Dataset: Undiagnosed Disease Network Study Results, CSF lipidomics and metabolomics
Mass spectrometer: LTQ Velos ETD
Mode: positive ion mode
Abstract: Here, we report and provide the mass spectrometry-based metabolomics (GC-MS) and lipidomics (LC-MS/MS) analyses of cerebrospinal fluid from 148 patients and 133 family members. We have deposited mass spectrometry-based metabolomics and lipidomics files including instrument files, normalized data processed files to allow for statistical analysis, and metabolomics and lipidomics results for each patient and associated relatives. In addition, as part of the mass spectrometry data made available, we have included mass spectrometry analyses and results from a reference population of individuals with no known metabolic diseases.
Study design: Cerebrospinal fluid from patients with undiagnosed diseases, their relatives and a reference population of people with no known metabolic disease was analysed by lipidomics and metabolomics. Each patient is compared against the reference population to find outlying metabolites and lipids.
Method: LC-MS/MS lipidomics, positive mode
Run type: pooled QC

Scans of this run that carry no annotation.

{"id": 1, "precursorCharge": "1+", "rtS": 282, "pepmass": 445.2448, "ions": {"429.104": 100, "319.224": 60, "427.235": 52, "389.040": 50, "428.214": 43, "407.076": 29, "341.085": 25, "409.162": 22, "403.772": 20, "299.094": 19, "385.910": 17, "333.056": 17, "384.454": 16, "325.159": 16, "411.074": 16, "423.678": 15, "356.203": 14, "369.287": 12, "223.107": 12, "374.335": 12, "387.161": 11, "283.111": 11, "357.377": 11, "235.265": 10, "343.192": 9, "339.172": 8, "297.021": 8, "354.342": 8, "300.100": 8, "305.284": 7, "327.175": 7, "399.350": 6, "225.020": 6, "313.194": 6, "413.347": 6, "342.169": 6}}

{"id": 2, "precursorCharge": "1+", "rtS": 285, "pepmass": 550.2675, "ions": {"531.966": 100, "532.946": 50, "518.067": 28, "464.194": 24, "463.275": 24, "491.074": 21, "506.156": 20, "156.975": 18, "224.037": 18, "541.419": 17, "343.193": 15, "514.370": 14, "490.399": 14, "515.282": 14, "437.435": 13, "483.777": 13, "284.248": 12, "398.866": 12, "419.403": 11, "250.269": 10, "465.675": 9, "244.268": 9, "438.799": 8, "223.084": 8, "487.227": 8, "281.270": 8, "334.782": 7, "377.435": 7, "231.977": 7, "262.135": 7, "295.344": 7, "376.674": 7, "507.407": 6, "544.478": 6, "512.372": 6, "266.276": 6}}

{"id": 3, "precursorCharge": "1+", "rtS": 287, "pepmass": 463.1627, "ions": {"406.997": 100, "274.926": 41, "351.035": 17, "253.047": 7, "189.012": 6, "245.099": 5, "313.052": 4}}

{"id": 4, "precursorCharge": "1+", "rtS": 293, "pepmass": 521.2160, "ions": {"463.215": 100, "423.195": 68, "503.564": 44, "303.133": 37, "504.294": 37, "461.139": 30, "485.088": 25, "465.124": 21, "502.757": 18, "281.231": 17, "420.773": 17, "464.211": 16, "401.189": 15, "489.410": 15, "448.256": 15, "501.934": 11, "123.024": 11, "353.394": 11, "389.376": 10, "447.207": 10, "307.034": 9, "395.172": 8, "170.083": 8, "267.102": 8, "482.807": 8, "264.157": 8, "327.158": 7, "431.232": 7, "393.199": 6, "438.864": 6, "443.095": 6, "270.983": 5, "139.109": 5, "371.040": 4, "334.119": 4, "409.215": 4}}

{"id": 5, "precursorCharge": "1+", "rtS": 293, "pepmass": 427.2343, "ions": {"328.834": 100, "306.849": 12, "101.059": 8, "108.867": 7, "164.926": 6, "276.801": 6, "254.802": 6, "303.107": 5}}

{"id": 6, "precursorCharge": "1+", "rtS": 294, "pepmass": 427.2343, "ions": {"269.115": 100, "409.057": 96, "410.000": 43, "328.898": 30, "128.981": 25, "287.237": 23, "315.311": 18, "367.272": 17, "369.153": 14, "381.208": 14, "185.146": 13, "313.129": 11, "168.998": 10, "252.017": 10, "297.067": 9, "323.108": 9, "391.194": 8, "267.128": 8, "343.130": 7, "179.070": 7, "295.216": 6, "353.116": 6, "255.164": 6, "305.068": 6, "110.995": 6, "259.134": 6, "370.947": 5, "286.235": 5, "391.870": 5, "237.160": 5, "251.097": 5, "342.189": 5, "311.254": 5, "321.047": 5, "385.239": 4, "183.082": 4}}

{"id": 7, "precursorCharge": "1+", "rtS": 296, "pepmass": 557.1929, "ions": {"539.408": 100, "540.450": 32, "459.083": 11, "538.168": 9, "295.148": 8, "498.942": 6, "371.282": 6, "521.104": 5, "494.339": 4}}

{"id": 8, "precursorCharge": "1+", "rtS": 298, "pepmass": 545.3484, "ions": {"500.139": 100, "485.195": 41, "527.293": 31, "499.057": 13, "503.213": 11, "528.423": 10, "447.001": 7, "513.409": 7, "464.263": 6, "470.286": 5, "515.345": 5, "409.747": 5, "444.166": 5, "533.281": 4, "285.027": 4}}

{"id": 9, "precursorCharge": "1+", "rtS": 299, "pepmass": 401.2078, "ions": {"245.067": 100, "188.979": 35, "345.107": 6, "241.042": 6, "301.134": 4}}

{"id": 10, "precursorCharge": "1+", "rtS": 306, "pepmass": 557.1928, "ions": {"539.364": 100, "501.066": 86, "540.342": 34, "538.535": 10, "371.060": 10, "459.156": 8, "369.153": 8, "521.048": 8, "244.888": 7, "498.482": 7, "499.230": 6, "397.104": 5, "515.121": 4}}

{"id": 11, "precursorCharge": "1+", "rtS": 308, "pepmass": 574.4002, "ions": {"565.211": 100, "565.923": 32, "556.508": 12, "487.325": 10, "488.380": 9, "557.383": 9, "184.117": 7}}

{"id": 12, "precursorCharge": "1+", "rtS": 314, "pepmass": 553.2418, "ions": {"495.155": 100, "493.122": 16, "544.976": 12, "544.170": 10, "535.426": 7, "553.250": 7, "327.304": 6, "497.091": 5, "534.819": 5}}

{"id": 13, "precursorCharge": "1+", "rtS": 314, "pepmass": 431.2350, "ions": {"245.093": 100, "375.172": 68, "319.109": 34, "189.031": 27, "301.156": 13, "263.046": 6}}

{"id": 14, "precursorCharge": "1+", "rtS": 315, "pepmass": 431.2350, "ions": {"375.089": 100, "245.014": 19, "301.090": 13}}

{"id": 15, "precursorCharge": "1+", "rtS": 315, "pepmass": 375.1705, "ions": {"319.109": 100, "375.172": 63, "263.046": 44}}

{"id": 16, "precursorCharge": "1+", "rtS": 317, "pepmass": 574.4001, "ions": {"557.224": 100, "556.391": 27, "487.315": 21, "431.260": 14, "488.428": 10, "455.310": 9, "542.490": 9, "566.118": 7, "565.375": 6, "518.254": 6, "370.772": 6, "555.292": 6, "405.014": 6, "184.165": 6, "335.794": 6, "433.259": 5, "481.806": 5, "399.035": 4, "280.931": 4}}

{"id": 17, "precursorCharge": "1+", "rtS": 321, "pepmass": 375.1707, "ions": {"319.109": 100, "375.172": 64, "263.046": 43}}

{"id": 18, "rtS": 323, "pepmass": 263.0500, "ions": {"245.139": 100, "263.052": 16, "165.040": 10, "163.151": 7, "217.178": 6, "205.056": 5, "167.196": 5, "207.148": 5, "123.072": 5, "221.128": 5, "109.143": 4, "149.136": 4, "151.188": 4}}

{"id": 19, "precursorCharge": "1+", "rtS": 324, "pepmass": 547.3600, "ions": {"247.031": 100, "421.171": 100, "127.015": 29, "284.870": 23, "245.093": 20, "217.020": 10, "189.031": 10, "386.814": 9, "306.852": 8, "241.062": 8, "245.036": 7, "184.072": 7, "121.023": 7, "426.309": 7, "279.035": 6, "170.154": 6, "466.786": 5, "365.112": 5, "423.442": 5, "458.324": 4, "435.228": 4, "234.905": 4}}

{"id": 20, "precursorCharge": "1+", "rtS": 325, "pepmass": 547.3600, "ions": {"421.103": 100, "487.283": 57, "246.963": 38, "530.376": 26, "529.365": 19, "491.198": 12, "448.961": 11, "488.271": 10, "528.556": 9, "486.261": 8, "538.134": 6, "284.885": 6, "422.328": 5}}

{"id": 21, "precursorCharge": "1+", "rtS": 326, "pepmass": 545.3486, "ions": {"419.258": 100, "245.276": 29, "527.382": 24, "489.202": 20, "184.127": 16, "485.445": 15, "536.532": 12, "487.192": 8, "211.023": 7, "477.217": 6, "409.110": 6, "481.410": 4}}

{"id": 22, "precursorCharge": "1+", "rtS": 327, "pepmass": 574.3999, "ions": {"557.170": 100, "487.355": 16, "556.282": 13, "527.250": 9, "488.363": 7, "563.020": 7, "555.185": 7, "565.197": 6, "209.078": 5, "430.237": 5, "520.482": 4}}

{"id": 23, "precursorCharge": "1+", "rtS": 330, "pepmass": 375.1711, "ions": {"319.109": 100, "375.172": 64, "263.047": 44}}

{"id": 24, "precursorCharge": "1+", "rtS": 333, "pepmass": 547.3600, "ions": {"487.243": 100, "530.371": 43, "529.167": 19, "538.397": 18, "488.379": 17, "448.981": 14, "284.937": 7, "501.392": 6, "489.240": 5, "421.178": 5, "357.229": 5, "459.272": 5, "371.231": 4, "527.869": 4}}

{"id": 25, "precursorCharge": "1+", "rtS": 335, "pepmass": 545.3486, "ions": {"527.401": 100, "471.356": 67, "357.339": 54, "341.139": 46, "309.248": 42, "537.570": 39, "437.364": 36, "297.359": 36, "376.210": 30, "517.239": 27, "460.184": 27, "485.231": 23, "184.084": 22, "416.309": 20, "181.165": 13, "415.204": 12, "419.221": 11, "515.356": 10, "489.273": 9, "371.284": 7, "425.202": 6, "461.374": 6, "239.101": 5}}

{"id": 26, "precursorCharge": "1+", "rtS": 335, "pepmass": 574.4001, "ions": {"557.134": 100, "488.153": 58, "487.234": 42, "431.356": 27, "471.299": 26, "555.600": 22, "514.273": 18, "367.097": 13, "192.025": 12, "460.299": 12, "518.024": 11, "455.264": 11, "425.322": 9, "476.248": 8, "515.846": 8, "539.357": 7, "530.629": 7, "375.083": 7, "485.199": 7, "501.583": 6, "448.288": 6, "521.420": 6, "371.160": 6, "282.257": 6, "516.452": 5, "463.244": 5, "513.276": 5, "382.335": 5, "360.341": 5, "456.409": 5}}

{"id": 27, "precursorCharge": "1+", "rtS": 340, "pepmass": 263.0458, "ions": {"245.166": 100, "149.180": 16, "137.108": 7, "163.185": 7, "175.220": 6, "165.187": 6, "181.167": 6, "189.145": 6, "221.282": 6, "141.077": 5, "135.046": 5, "123.103": 5, "151.088": 4, "178.970": 4, "161.152": 4}}

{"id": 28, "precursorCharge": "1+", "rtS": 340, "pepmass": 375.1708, "ions": {"319.109": 100, "375.172": 65, "263.047": 44}}

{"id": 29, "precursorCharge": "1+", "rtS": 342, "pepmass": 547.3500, "ions": {"487.165": 100, "538.389": 72, "530.252": 40, "529.362": 32, "475.103": 18, "488.132": 14, "449.006": 8, "459.328": 6, "515.257": 6, "528.500": 6, "417.262": 5, "411.180": 5, "284.947": 5, "488.955": 4, "425.200": 4, "511.699": 4}}

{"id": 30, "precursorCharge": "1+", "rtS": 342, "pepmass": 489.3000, "ions": {"377.178": 100, "376.175": 58, "433.241": 21, "321.115": 13, "320.112": 12, "375.172": 9, "391.795": 8, "432.237": 6, "409.805": 5, "319.110": 4}}

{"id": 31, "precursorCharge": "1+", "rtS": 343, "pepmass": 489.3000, "ions": {"433.138": 100, "432.191": 29, "377.072": 14, "376.098": 8}}

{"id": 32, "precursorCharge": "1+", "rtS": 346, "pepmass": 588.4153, "ions": {"571.279": 100, "570.365": 63, "529.282": 35, "579.692": 32, "502.929": 22, "553.132": 17, "530.318": 17, "489.867": 16, "525.281": 16, "576.188": 15, "388.470": 14, "491.091": 14, "547.262": 13, "565.833": 13, "486.188": 13, "528.336": 12, "526.381": 11, "276.004": 10, "532.016": 10, "371.420": 10, "401.321": 10, "325.094": 10, "346.321": 10, "457.218": 9, "327.330": 9, "557.250": 9, "546.239": 8, "229.161": 8, "572.035": 8, "372.265": 7, "369.345": 7, "487.286": 7, "465.244": 7, "169.013": 7, "551.500": 7, "501.271": 6}}

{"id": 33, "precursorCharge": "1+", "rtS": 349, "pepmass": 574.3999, "ions": {"556.457": 100, "487.315": 85, "557.243": 64, "488.332": 50, "559.190": 43, "544.044": 20, "539.278": 19, "515.370": 15, "548.374": 15, "197.032": 15, "516.366": 13, "524.713": 11, "194.192": 11, "288.032": 11, "383.037": 10, "500.361": 9, "480.654": 7, "431.311": 7, "398.157": 6, "529.050": 5, "299.073": 5, "239.767": 5, "497.341": 4, "375.208": 4, "393.122": 4, "215.090": 4}}

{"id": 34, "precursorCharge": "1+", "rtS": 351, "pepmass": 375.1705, "ions": {"319.109": 100, "375.172": 63, "263.047": 42}}

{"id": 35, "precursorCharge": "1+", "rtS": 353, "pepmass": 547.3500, "ions": {"538.379": 100, "487.244": 26, "475.095": 15, "530.359": 12, "475.747": 7, "529.367": 7, "488.259": 4}}

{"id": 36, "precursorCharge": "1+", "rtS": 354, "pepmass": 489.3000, "ions": {"377.178": 100, "376.175": 67, "433.241": 21, "321.115": 15, "320.112": 13, "375.172": 11, "432.236": 6, "391.794": 5}}

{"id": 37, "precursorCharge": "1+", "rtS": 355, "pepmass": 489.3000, "ions": {"433.195": 100, "432.262": 33, "377.160": 13, "376.172": 8, "431.359": 4}}

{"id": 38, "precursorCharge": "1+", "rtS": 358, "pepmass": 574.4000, "ions": {"487.225": 100, "488.221": 46, "557.299": 26, "485.378": 24, "539.378": 16, "431.348": 15, "520.208": 10, "432.203": 9, "556.364": 9, "375.998": 7, "326.091": 5}}

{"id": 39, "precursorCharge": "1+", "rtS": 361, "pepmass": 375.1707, "ions": {"319.109": 100, "375.172": 63, "263.046": 43}}

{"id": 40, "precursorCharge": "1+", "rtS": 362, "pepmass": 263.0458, "ions": {"245.215": 100, "147.176": 13, "188.840": 10, "183.089": 8, "163.171": 8, "167.083": 5, "81.078": 5, "153.010": 4, "205.119": 4, "246.188": 4, "135.080": 4}}
